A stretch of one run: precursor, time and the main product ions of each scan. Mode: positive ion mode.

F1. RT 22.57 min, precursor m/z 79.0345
**MAJOR [above 30% of base peak]** 61.0108 63.9979
**MODERATE [5-30%]** 62.0186
**MINOR [below 5%]** 62.9901

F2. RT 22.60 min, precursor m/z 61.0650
**MAJOR [above 30% of base peak]** 61.0109 61.0650
**MODERATE [5-30%]** 61.0844
**MINOR [below 5%]** 61.0399

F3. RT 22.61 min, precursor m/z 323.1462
**MAJOR [above 30% of base peak]** 323.1464
**MODERATE [5-30%]** 62.9819
**MINOR [below 5%]** 87.8710 87.9855 117.8584 138.1178 179.9018 225.0214 291.1941 301.2480

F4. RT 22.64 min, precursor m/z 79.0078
**MAJOR [above 30% of base peak]** 61.0108 63.9978
**MODERATE [5-30%]** 62.0186
**MINOR [below 5%]** 62.9901

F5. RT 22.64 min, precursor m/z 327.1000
**MAJOR [above 30% of base peak]** 327.1003
**MINOR [below 5%]** 62.9819 67.0544 79.9239 89.0598 102.9317 116.0834 117.9186 138.1785 162.8258 222.1692

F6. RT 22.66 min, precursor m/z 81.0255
**MAJOR [above 30% of base peak]** 63.0067 65.9937
**MODERATE [5-30%]** 64.0145
**MINOR [below 5%]** 64.9859

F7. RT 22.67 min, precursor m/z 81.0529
**MAJOR [above 30% of base peak]** 63.0067 65.9937
**MODERATE [5-30%]** 64.0145 81.0529
**MINOR [below 5%]** 64.9859

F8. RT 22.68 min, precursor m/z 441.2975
**MAJOR [above 30% of base peak]** 441.2938
**MODERATE [5-30%]** 315.1568 355.3834 373.1417
**MINOR [below 5%]** 61.9307 70.9064 117.0653 151.9204 171.0057 187.8293 203.7780 247.1349

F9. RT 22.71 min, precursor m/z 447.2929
**MAJOR [above 30% of base peak]** 447.2925
**MODERATE [5-30%]** 106.9507
**MINOR [below 5%]** 55.9291 82.8803 82.8829 82.9107 90.9768 98.9216 158.9638 164.1553 174.9385 182.2047 236.0018 285.9145 311.1235 337.7992 389.2503 437.8204

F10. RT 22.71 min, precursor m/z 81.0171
**MAJOR [above 30% of base peak]** 65.9937 81.0171
**MODERATE [5-30%]** 63.0066 64.0145
**MINOR [below 5%]** 64.9859

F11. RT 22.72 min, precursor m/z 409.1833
**MAJOR [above 30% of base peak]** 409.1827
**MODERATE [5-30%]** 90.9767 273.1805
**MINOR [below 5%]** 74.9310 148.9261 211.8589 229.0010 295.2197

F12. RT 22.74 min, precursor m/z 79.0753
**MAJOR [above 30% of base peak]** 61.0108 63.9978
**MODERATE [5-30%]** 62.0186
**MINOR [below 5%]** 62.9901

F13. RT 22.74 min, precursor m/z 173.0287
**MAJOR [above 30% of base peak]** 159.0133
**MODERATE [5-30%]** 116.9662 130.9819 144.9977 156.9977 173.0290
**MINOR [below 5%]** 111.0442

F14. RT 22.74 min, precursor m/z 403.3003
**MAJOR [above 30% of base peak]** 240.1518 331.2089 403.3000
**MODERATE [5-30%]** 62.9820 126.0739 148.0070 163.9368 185.0830 190.0038 241.1606 275.2037 327.3828 331.1737

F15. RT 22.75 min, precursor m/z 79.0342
**MAJOR [above 30% of base peak]** 61.0108 63.9979
**MODERATE [5-30%]** 62.0186
**MINOR [below 5%]** 62.9901

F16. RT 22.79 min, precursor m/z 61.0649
**MAJOR [above 30% of base peak]** 61.0109 61.0650
**MODERATE [5-30%]** 61.0844
**MINOR [below 5%]** 61.0399

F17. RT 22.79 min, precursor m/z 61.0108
**MAJOR [above 30% of base peak]** 61.0109 61.0650
**MODERATE [5-30%]** 61.0843
**MINOR [below 5%]** 61.0399

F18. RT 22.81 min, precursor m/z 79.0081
**MAJOR [above 30% of base peak]** 61.0108 63.9979
**MODERATE [5-30%]** 62.0187
**MINOR [below 5%]** 62.9901

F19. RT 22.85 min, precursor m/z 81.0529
**MAJOR [above 30% of base peak]** 63.0066 65.9937 81.0528
**MODERATE [5-30%]** 64.0144
**MINOR [below 5%]** 64.9859

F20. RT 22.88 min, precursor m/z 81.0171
**MAJOR [above 30% of base peak]** 65.9937 81.0171
**MODERATE [5-30%]** 63.0066
**MINOR [below 5%]** 64.0144 64.9859

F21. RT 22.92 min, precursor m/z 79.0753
**MAJOR [above 30% of base peak]** 61.0108 63.9979
**MODERATE [5-30%]** 62.0186
**MINOR [below 5%]** 62.9901

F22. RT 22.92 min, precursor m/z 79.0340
**MAJOR [above 30% of base peak]** 61.0108 63.9979
**MODERATE [5-30%]** 62.0186
**MINOR [below 5%]** 62.9901

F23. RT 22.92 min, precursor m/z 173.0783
**MAJOR [above 30% of base peak]** 159.0133 173.0786
**MODERATE [5-30%]** 130.9821 144.9977 156.9977
**MINOR [below 5%]** 116.9662

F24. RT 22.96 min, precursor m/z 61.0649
**MAJOR [above 30% of base peak]** 61.0109 61.0650
**MODERATE [5-30%]** 61.0844
**MINOR [below 5%]** 61.0399

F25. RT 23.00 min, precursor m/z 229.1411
**MAJOR [above 30% of base peak]** 229.1415
**MINOR [below 5%]** 57.0382 65.0810 153.0910 204.9838

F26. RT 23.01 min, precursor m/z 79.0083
**MAJOR [above 30% of base peak]** 61.0108 63.9979
**MODERATE [5-30%]** 62.0187
**MINOR [below 5%]** 62.9901

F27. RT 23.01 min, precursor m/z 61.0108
**MAJOR [above 30% of base peak]** 61.0109 61.0650
**MODERATE [5-30%]** 61.0844
**MINOR [below 5%]** 61.0399

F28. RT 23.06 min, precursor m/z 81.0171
**MAJOR [above 30% of base peak]** 65.9937 81.0171
**MODERATE [5-30%]** 63.0066
**MINOR [below 5%]** 64.0145 64.9859

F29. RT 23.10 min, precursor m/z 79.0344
**MAJOR [above 30% of base peak]** 61.0108 63.9979
**MODERATE [5-30%]** 62.0187
**MINOR [below 5%]** 62.9901

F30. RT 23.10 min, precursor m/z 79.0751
**MAJOR [above 30% of base peak]** 61.0108 63.9979
**MODERATE [5-30%]** 62.0187
**MINOR [below 5%]** 62.9901

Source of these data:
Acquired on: Q Exactive HF
Material: river surface water
Method: LC-HRMS Q Exactive HF, positive mode
Extract: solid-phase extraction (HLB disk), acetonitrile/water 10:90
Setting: river, Luxembourg monitoring
Project: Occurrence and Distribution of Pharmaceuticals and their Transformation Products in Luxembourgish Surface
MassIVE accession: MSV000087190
